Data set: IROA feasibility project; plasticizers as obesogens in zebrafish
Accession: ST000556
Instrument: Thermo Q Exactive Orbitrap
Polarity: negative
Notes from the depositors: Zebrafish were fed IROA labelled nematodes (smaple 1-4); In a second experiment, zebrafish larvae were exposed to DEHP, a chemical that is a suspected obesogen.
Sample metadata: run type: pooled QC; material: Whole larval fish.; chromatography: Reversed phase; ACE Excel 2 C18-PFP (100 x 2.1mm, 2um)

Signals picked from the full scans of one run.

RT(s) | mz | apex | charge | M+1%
561 | 281.101 | 1.8e5 | 1 | 12
561 | 229.144 | 7.5e4 | 1 | 13
562 | 317.114 | 3.0e5 | 1 | 16
562 | 269.139 | 1.5e5 | 1 | 18
562 | 231.160 | 1.1e5 | 1 | 16
562 | 248.960 | 1.0e5 | - | -
562 | 253.108 | 7.3e4 | 1 | 22
562 | 242.997 | 4.3e5 | 1 | 10
562 | 273.123 | 1.5e5 | 1 | 17
563 | 204.066 | 3.0e5 | 1 | 13
563 | 215.128 | 1.5e5 | 1 | 12
563 | 190.928 | 1.2e5 | - | -
563 | 239.129 | 7.4e4 | 1 | 16
563 | 282.992 | 1.2e5 | 1 | 14
563 | 200.092 | 1.1e5 | 1 | 10
563 | 164.927 | 1.7e5 | 1 | 2
564 | 541.266 | 1.2e5 | 1 | 30
564 | 286.116 | 9.9e4 | 2 | 29
564 | 180.973 | 1.7e5 | - | -
564 | 158.979 | 9.7e4 | - | -
564 | 303.181 | 1.3e5 | 1 | 16
564 | 167.035 | 3.0e5 | 1 | 8
564 | 183.103 | 9.9e4 | 1 | 12
564 | 201.114 | 9.1e4 | 1 | 14
565 | 287.151 | 2.0e5 | 1 | 17
565 | 146.961 | 1.3e5 | - | -
566 | 244.041 | 1.3e5 | - | -
566 | 375.007 | 8.9e4 | 1 | 13
566 | 399.146 | 2.3e5 | 1 | 20
566 | 215.092 | 1.9e5 | 1 | 11
566 | 381.023 | 9.3e4 | 1 | 14
566 | 79.956 | 7.8e4 | - | -
566 | 303.006 | 8.7e4 | 1 | 13
566 | 217.108 | 6.9e4 | 1 | 19
567 | 219.028 | 1.5e5 | 1 | 10
567 | 228.994 | 7.4e4 | - | -
567 | 182.989 | 4.1e5 | 1 | 4
567 | 217.017 | 2.2e5 | 1 | 8
567 | 451.139 | 1.1e5 | 1 | 24
567 | 413.201 | 7.3e4 | 1 | 23
568 | 257.139 | 1.9e5 | 1 | 13
568 | 146.939 | 9.7e4 | - | -
568 | 271.154 | 7.3e4 | 1 | 18
568 | 243.077 | 8.0e4 | 1 | 14
568 | 259.119 | 8.0e4 | 1 | 17
568 | 214.144 | 3.1e5 | 1 | 13
569 | 387.185 | 2.0e5 | 1 | 21
569 | 495.226 | 1.7e5 | 1 | 29
569 | 343.213 | 8.2e4 | - | -
570 | 607.238 | 6.6e4 | 1 | 31
570 | 259.155 | 4.0e5 | 1 | 17
570 | 227.093 | 1.3e5 | 1 | 12
570 | 257.103 | 9.1e4 | 1 | 15
570 | 223.007 | 2.7e5 | 1 | 10
570 | 385.170 | 1.8e5 | 1 | 24
570 | 343.086 | 8.8e4 | 1 | 18
571 | 229.017 | 3.0e5 | 1 | 10
571 | 217.017 | 2.5e5 | 1 | 8
571 | 160.040 | 6.8e4 | - | -
572 | 311.112 | 1.1e5 | 1 | 19
572 | 229.107 | 7.2e4 | 1 | 13
572 | 541.266 | 1.2e5 | 1 | 32
572 | 211.098 | 1.7e5 | 1 | 13
573 | 303.076 | 2.1e5 | 1 | 11
573 | 309.092 | 1.5e5 | 1 | 15
573 | 195.065 | 8.8e4 | 1 | 11
573 | 112.989 | 6.5e4 | - | -
573 | 121.030 | 1.5e5 | 1 | 5
573 | 112.999 | 8.0e4 | - | -
573 | 288.619 | 4.8e5 | 2 | 26
574 | 245.139 | 8.0e4 | 1 | 13
574 | 229.017 | 2.3e5 | 1 | 11
575 | 283.119 | 2.1e5 | 1 | 15
575 | 102.956 | 1.8e5 | - | -
575 | 215.039 | 8.2e4 | 1 | 11
575 | 199.097 | 3.1e5 | 1 | 10
575 | 317.124 | 2.2e5 | 1 | 20
576 | 163.040 | 2.6e5 | 1 | 11
576 | 242.943 | 2.5e5 | - | -
576 | 198.114 | 1.1e5 | - | -
576 | 262.620 | 1.6e5 | 2 | 34
576 | 526.242 | 7.6e4 | 1 | 37
576 | 185.118 | 7.5e4 | 1 | 12
576 | 525.272 | 2.3e5 | 1 | 24
576 | 226.018 | 1.1e5 | 1 | 9
577 | 403.163 | 3.7e5 | 1 | 22
578 | 185.082 | 2.4e5 | 1 | 10
578 | 223.007 | 2.1e5 | 1 | 11
578 | 311.112 | 7.4e4 | 1 | 16
578 | 171.103 | 3.7e5 | 1 | 10
578 | 539.248 | 9.7e4 | 1 | 31
578 | 104.954 | 6.9e4 | - | -
578 | 194.046 | 1.6e5 | 1 | 10
579 | 273.134 | 7.7e4 | 1 | 15
579 | 271.154 | 1.0e5 | 1 | 17
580 | 473.145 | 6.6e4 | 1 | 34
580 | 71.049 | 1.5e5 | - | -
580 | 293.049 | 9.5e4 | - | -
580 | 289.145 | 8.6e4 | - | -
580 | 515.272 | 6.7e4 | - | -
581 | 248.146 | 1.6e5 | - | -
581 | 244.733 | 1.4e5 | - | -
581 | 343.117 | 1.0e5 | - | -
581 | 95.049 | 7.9e4 | - | -
581 | 327.651 | 7.4e4 | - | -
581 | 303.099 | 4.7e5 | - | -
581 | 575.237 | 1.5e5 | - | -
581 | 375.097 | 4.7e5 | 1 | 17
581 | 97.065 | 1.7e5 | - | -
581 | 291.145 | 1.3e5 | - | -
581 | 514.270 | 3.8e5 | - | -
581 | 781.398 | 7.2e4 | 1 | 48
581 | 199.097 | 3.7e5 | 1 | 12
581 | 581.257 | 1.8e5 | 1 | 33
581 | 267.085 | 8.0e4 | - | -
581 | 443.083 | 7.4e4 | - | -
581 | 304.100 | 7.3e4 | - | -
582 | 167.129 | 2.0e5 | - | -
582 | 381.115 | 3.8e5 | - | -
582 | 305.096 | 1.8e5 | - | -
582 | 227.089 | 1.7e5 | - | -
582 | 464.303 | 9.7e4 | 1 | 18
582 | 228.160 | 8.0e4 | - | -
582 | 187.097 | 4.7e5 | 1 | 13
582 | 215.039 | 2.1e5 | - | -
582 | 237.113 | 1.9e5 | - | -
582 | 411.185 | 1.4e5 | 1 | 40
582 | 330.115 | 1.1e5 | 1 | 14
582 | 229.016 | 8.7e4 | - | -
583 | 385.169 | 2.7e5 | 1 | 26
583 | 356.116 | 1.2e5 | - | -
583 | 299.026 | 7.2e4 | 1 | 30
583 | 357.101 | 1.1e5 | 1 | 21
583 | 211.098 | 1.9e5 | 1 | 12
583 | 257.139 | 1.4e5 | 1 | 14
584 | 273.170 | 2.3e5 | 1 | 18
584 | 259.155 | 8.8e4 | 1 | 13
584 | 193.090 | 2.3e5 | 1 | 10
584 | 153.075 | 5.0e5 | - | -
584 | 141.092 | 1.5e5 | 1 | 8
584 | 413.201 | 1.2e5 | 1 | 25
584 | 243.033 | 8.7e4 | 1 | 9
584 | 330.192 | 6.8e4 | 1 | 22
584 | 175.960 | 7.8e4 | - | -
584 | 129.976 | 7.8e4 | - | -
585 | 190.928 | 1.1e5 | - | -
585 | 248.960 | 1.1e5 | - | -
585 | 243.124 | 3.4e5 | 1 | 15
585 | 528.265 | 3.1e5 | 1 | 32
585 | 481.245 | 2.2e5 | 1 | 30
585 | 183.103 | 6.7e4 | - | -
586 | 369.173 | 3.5e5 | 1 | 22
586 | 217.017 | 9.0e4 | 1 | 10
587 | 309.100 | 2.7e5 | 1 | 14
587 | 281.116 | 4.7e5 | 1 | 13
587 | 125.097 | 3.8e5 | 1 | 9
587 | 513.269 | 3.4e5 | 1 | 28
587 | 375.097 | 3.1e5 | 1 | 19
587 | 187.097 | 2.9e5 | 1 | 11
587 | 427.180 | 1.4e5 | 1 | 24
587 | 345.181 | 1.2e5 | 1 | 18
587 | 281.009 | 9.1e4 | 1 | 11
587 | 491.288 | 8.5e4 | 1 | 35
587 | 581.257 | 8.0e4 | 1 | 30
587 | 133.065 | 6.6e4 | - | -
587 | 279.613 | 5.7e5 | 2 | 30
587 | 381.115 | 2.8e5 | 1 | 17
587 | 303.099 | 2.6e5 | 1 | 16
587 | 289.145 | 8.7e4 | - | -
587 | 330.116 | 6.7e4 | - | -
587 | 273.134 | 1.3e5 | 1 | 20
588 | 252.044 | 3.4e5 | 1 | 12
588 | 481.188 | 9.7e4 | 1 | 30
588 | 255.123 | 3.0e5 | 1 | 13
588 | 83.024 | 1.1e5 | - | -
588 | 161.024 | 8.1e4 | 1 | 10
588 | 271.154 | 6.7e4 | 1 | 15
589 | 185.118 | 9.6e4 | 1 | 11
589 | 317.196 | 1.6e5 | 1 | 20
589 | 87.008 | 7.1e4 | - | -
589 | 112.989 | 6.6e4 | - | -
590 | 185.082 | 2.0e5 | 1 | 10
590 | 259.119 | 1.8e5 | 1 | 14
590 | 343.071 | 1.6e5 | 1 | 16
590 | 349.089 | 9.5e4 | 1 | 15
590 | 189.114 | 8.5e4 | 1 | 14
590 | 249.089 | 8.1e4 | 1 | 16
590 | 514.286 | 3.4e5 | 1 | 32
590 | 462.175 | 1.7e5 | 1 | 25
590 | 402.212 | 1.1e5 | 1 | 19
590 | 206.082 | 7.1e4 | 1 | 14
590 | 243.032 | 1.1e5 | 1 | 13
590 | 133.066 | 7.1e4 | - | -
591 | 177.128 | 3.4e5 | 1 | 13
591 | 179.071 | 1.8e5 | 1 | 9
591 | 289.106 | 1.8e5 | 1 | 18
591 | 259.028 | 4.5e5 | 1 | 12
591 | 231.034 | 4.4e5 | 1 | 10
591 | 160.842 | 9.1e4 | - | -
591 | 215.038 | 7.4e4 | - | -
